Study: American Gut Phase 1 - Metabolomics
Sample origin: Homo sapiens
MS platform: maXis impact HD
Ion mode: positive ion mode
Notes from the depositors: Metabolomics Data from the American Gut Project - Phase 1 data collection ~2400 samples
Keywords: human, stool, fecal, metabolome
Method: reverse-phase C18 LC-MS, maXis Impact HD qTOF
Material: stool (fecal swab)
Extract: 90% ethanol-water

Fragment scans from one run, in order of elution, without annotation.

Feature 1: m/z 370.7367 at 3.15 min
m/z:80.0539 | y:12
m/z:87.0421 | y:6
m/z:89.0591 | y:100
m/z:90.0617 | y:4
m/z:102.0673 | y:7
m/z:117.0919 | y:4
m/z:124.0792 | y:10
m/z:131.0690 | y:4
m/z:133.0856 | y:95
m/z:134.0896 | y:6
m/z:144.0770 | y:13
m/z:146.0949 | y:4
m/z:155.0989 | y:22
m/z:166.0902 | y:14
m/z:168.1090 | y:4
m/z:177.1122 | y:63
m/z:188.1017 | y:5
m/z:199.1243 | y:15
m/z:210.1118 | y:5
m/z:221.1377 | y:26
m/z:239.1507 | y:4
m/z:265.1674 | y:5
m/z:283.1728 | y:4
m/z:362.2243 | y:16
m/z:362.7252 | y:3
m/z:369.1852 | y:15

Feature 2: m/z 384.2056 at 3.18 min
m/z:89.0601 | y:8
m/z:90.0616 | y:1
m/z:103.0360 | y:1
m/z:107.0721 | y:1
m/z:117.0885 | y:1
m/z:131.0690 | y:1
m/z:133.0858 | y:6
m/z:134.0897 | y:1
m/z:144.0770 | y:3
m/z:166.0903 | y:2
m/z:177.1152 | y:1
m/z:178.1164 | y:1
m/z:188.1064 | y:3
m/z:210.1193 | y:1
m/z:232.1348 | y:1
m/z:254.1460 | y:1
m/z:277.0939 | y:1
m/z:307.1531 | y:1
m/z:328.2088 | y:1
m/z:331.1719 | y:1
m/z:351.2002 | y:1
m/z:373.2117 | y:2
m/z:373.7149 | y:2
m/z:381.7039 | y:3
m/z:382.1956 | y:3
m/z:384.2056 | y:100

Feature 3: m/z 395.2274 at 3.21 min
m/z:80.0545 | y:9
m/z:87.0427 | y:9
m/z:89.0592 | y:100
m/z:90.0628 | y:4
m/z:102.0689 | y:8
m/z:107.0696 | y:3
m/z:124.0816 | y:6
m/z:131.0699 | y:5
m/z:133.0856 | y:74
m/z:134.0885 | y:5
m/z:144.0764 | y:29
m/z:155.0980 | y:15
m/z:166.0904 | y:40
m/z:177.1113 | y:53
m/z:178.1170 | y:6
m/z:188.1025 | y:28
m/z:199.1258 | y:4
m/z:210.1174 | y:13
m/z:221.1396 | y:24
m/z:232.1311 | y:10
m/z:254.1416 | y:5
m/z:265.1646 | y:3
m/z:283.1761 | y:5
m/z:384.2371 | y:4
m/z:393.2054 | y:3
m/z:395.2256 | y:4

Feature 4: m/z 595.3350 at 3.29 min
m/z:75.0422 | y:7
m/z:89.0603 | y:6
m/z:123.0811 | y:6
m/z:124.0798 | y:7
m/z:133.0878 | y:10
m/z:170.0609 | y:6
m/z:175.0966 | y:6
m/z:209.1334 | y:6
m/z:221.1419 | y:9
m/z:309.1201 | y:7
m/z:405.1592 | y:6
m/z:436.2134 | y:9
m/z:538.8002 | y:6
m/z:543.7514 | y:6
m/z:546.1995 | y:9
m/z:575.3497 | y:7
m/z:576.1909 | y:6
m/z:581.2448 | y:6
m/z:585.2831 | y:9
m/z:586.3542 | y:7
m/z:590.8253 | y:8
m/z:592.3502 | y:10
m/z:592.4081 | y:8
m/z:593.2380 | y:8
m/z:593.2734 | y:8
m/z:593.3227 | y:11
m/z:593.3613 | y:7
m/z:595.3345 | y:100

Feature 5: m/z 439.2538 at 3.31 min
m/z:80.0538 | y:5
m/z:87.0427 | y:9
m/z:89.0592 | y:100
m/z:90.0633 | y:6
m/z:102.0677 | y:9
m/z:107.0695 | y:4
m/z:124.0811 | y:6
m/z:131.0693 | y:5
m/z:133.0851 | y:88
m/z:134.0893 | y:5
m/z:144.0768 | y:33
m/z:155.0992 | y:16
m/z:166.0901 | y:43
m/z:175.0954 | y:5
m/z:177.1122 | y:55
m/z:188.1033 | y:48
m/z:199.1244 | y:10
m/z:210.1169 | y:20
m/z:221.1393 | y:24
m/z:232.1288 | y:14
m/z:243.1514 | y:6
m/z:254.1430 | y:9
m/z:265.1654 | y:7
m/z:283.1747 | y:4
m/z:428.2607 | y:6
m/z:428.7664 | y:4
m/z:437.2364 | y:6
m/z:439.2541 | y:7

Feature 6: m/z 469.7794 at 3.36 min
m/z:87.0428 | y:7
m/z:89.0598 | y:100
m/z:133.0854 | y:92
m/z:144.0786 | y:24
m/z:155.1022 | y:6
m/z:166.0909 | y:40
m/z:177.1115 | y:50
m/z:178.1170 | y:7
m/z:188.1032 | y:53
m/z:199.1277 | y:5
m/z:210.1161 | y:30
m/z:221.1375 | y:25
m/z:232.1275 | y:25
m/z:233.0705 | y:5
m/z:243.1565 | y:9
m/z:254.1408 | y:12
m/z:276.1553 | y:7
m/z:283.1754 | y:10
m/z:397.2450 | y:6
m/z:417.2376 | y:6
m/z:439.2525 | y:6
m/z:450.2760 | y:20
m/z:450.7754 | y:8
m/z:458.7891 | y:17
m/z:459.2826 | y:6
m/z:461.2673 | y:60
m/z:461.7689 | y:31
m/z:462.2683 | y:8

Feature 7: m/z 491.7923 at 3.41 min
m/z:87.0420 | y:8
m/z:89.0594 | y:100
m/z:102.0669 | y:7
m/z:133.0856 | y:90
m/z:144.0777 | y:31
m/z:166.0905 | y:44
m/z:177.1112 | y:48
m/z:178.1144 | y:7
m/z:188.1028 | y:38
m/z:199.1311 | y:8
m/z:207.0535 | y:13
m/z:210.1152 | y:36
m/z:221.1402 | y:17
m/z:232.1296 | y:29
m/z:233.0724 | y:6
m/z:243.1506 | y:8
m/z:254.1435 | y:22
m/z:265.1697 | y:9
m/z:276.1568 | y:7
m/z:277.0916 | y:8
m/z:461.2632 | y:8
m/z:472.2875 | y:10
m/z:472.7915 | y:10
m/z:480.7971 | y:15
m/z:481.2860 | y:7
m/z:483.2804 | y:72
m/z:483.7830 | y:46
m/z:484.2885 | y:13

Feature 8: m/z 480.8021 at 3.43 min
m/z:80.0539 | y:4
m/z:89.0600 | y:100
m/z:102.0664 | y:14
m/z:103.0365 | y:10
m/z:107.0683 | y:6
m/z:131.0711 | y:9
m/z:133.0851 | y:85
m/z:134.0884 | y:10
m/z:144.0778 | y:13
m/z:155.0981 | y:22
m/z:164.1057 | y:3
m/z:166.0898 | y:16
m/z:175.0987 | y:8
m/z:177.1125 | y:47
m/z:188.1037 | y:13
m/z:199.1226 | y:19
m/z:210.1139 | y:10
m/z:221.1397 | y:40
m/z:232.1305 | y:10
m/z:243.1534 | y:13
m/z:265.1657 | y:10
m/z:309.1917 | y:4
m/z:353.2185 | y:4
m/z:371.2268 | y:3
m/z:450.7852 | y:4
m/z:472.2932 | y:6
m/z:479.2379 | y:6

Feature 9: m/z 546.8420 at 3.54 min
m/z:87.0428 | y:16
m/z:89.0594 | y:100
m/z:102.0674 | y:12
m/z:103.0364 | y:10
m/z:131.0696 | y:6
m/z:133.0851 | y:94
m/z:134.0885 | y:11
m/z:144.0780 | y:22
m/z:155.0999 | y:10
m/z:166.0898 | y:18
m/z:175.0963 | y:8
m/z:177.1118 | y:44
m/z:178.1149 | y:6
m/z:188.1032 | y:17
m/z:190.1183 | y:4
m/z:199.1267 | y:17
m/z:210.1153 | y:16
m/z:219.1250 | y:5
m/z:221.1379 | y:21
m/z:232.1275 | y:10
m/z:243.1524 | y:9
m/z:254.1440 | y:10
m/z:265.1633 | y:12
m/z:309.1935 | y:4
m/z:327.1971 | y:5
m/z:371.2322 | y:5
m/z:538.3206 | y:6
m/z:545.2871 | y:25

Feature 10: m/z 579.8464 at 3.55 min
m/z:89.0590 | y:87
m/z:124.0801 | y:8
m/z:131.0689 | y:6
m/z:133.0856 | y:74
m/z:134.0886 | y:6
m/z:144.0771 | y:12
m/z:166.0902 | y:23
m/z:177.1121 | y:41
m/z:188.1038 | y:19
m/z:210.1186 | y:15
m/z:221.1391 | y:14
m/z:232.1300 | y:17
m/z:254.1438 | y:27
m/z:276.1577 | y:6
m/z:309.1911 | y:5
m/z:320.1786 | y:6
m/z:353.2121 | y:5
m/z:527.2984 | y:6
m/z:568.8550 | y:35
m/z:569.3601 | y:17
m/z:569.8607 | y:9
m/z:571.3325 | y:65
m/z:571.8360 | y:50
m/z:572.3395 | y:9
m/z:572.8455 | y:5
m/z:577.3687 | y:14
m/z:577.8665 | y:12
m/z:579.8456 | y:100

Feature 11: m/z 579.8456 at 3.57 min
m/z:87.0468 | y:5
m/z:89.0592 | y:63
m/z:133.0852 | y:68
m/z:134.0920 | y:6
m/z:144.0775 | y:17
m/z:155.0994 | y:9
m/z:166.0906 | y:15
m/z:177.1112 | y:37
m/z:178.1129 | y:6
m/z:188.1032 | y:11
m/z:199.1298 | y:8
m/z:210.1181 | y:20
m/z:218.1013 | y:6
m/z:221.1416 | y:9
m/z:232.1322 | y:8
m/z:243.1556 | y:5
m/z:254.1428 | y:11
m/z:276.1588 | y:9
m/z:283.1755 | y:8
m/z:568.8602 | y:13
m/z:569.3482 | y:9
m/z:571.3328 | y:58
m/z:571.8350 | y:29
m/z:572.3377 | y:13
m/z:572.8390 | y:8
m/z:577.3712 | y:12
m/z:577.8672 | y:12
m/z:579.8457 | y:100

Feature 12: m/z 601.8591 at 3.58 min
m/z:89.0584 | y:51
m/z:90.0638 | y:5
m/z:124.0798 | y:8
m/z:131.0692 | y:6
m/z:133.0855 | y:49
m/z:144.0770 | y:10
m/z:166.0897 | y:17
m/z:177.1138 | y:38
m/z:188.1033 | y:12
m/z:210.1169 | y:15
m/z:221.1368 | y:11
m/z:232.1281 | y:8
m/z:254.1436 | y:4
m/z:265.1608 | y:9
m/z:276.1526 | y:8
m/z:298.1734 | y:8
m/z:549.8237 | y:5
m/z:571.3246 | y:4
m/z:582.8501 | y:4
m/z:590.8687 | y:12
m/z:591.3660 | y:24
m/z:591.8701 | y:10
m/z:593.3488 | y:26
m/z:593.8449 | y:37
m/z:594.3458 | y:11
m/z:599.3810 | y:17
m/z:599.8859 | y:15
m/z:601.8586 | y:100
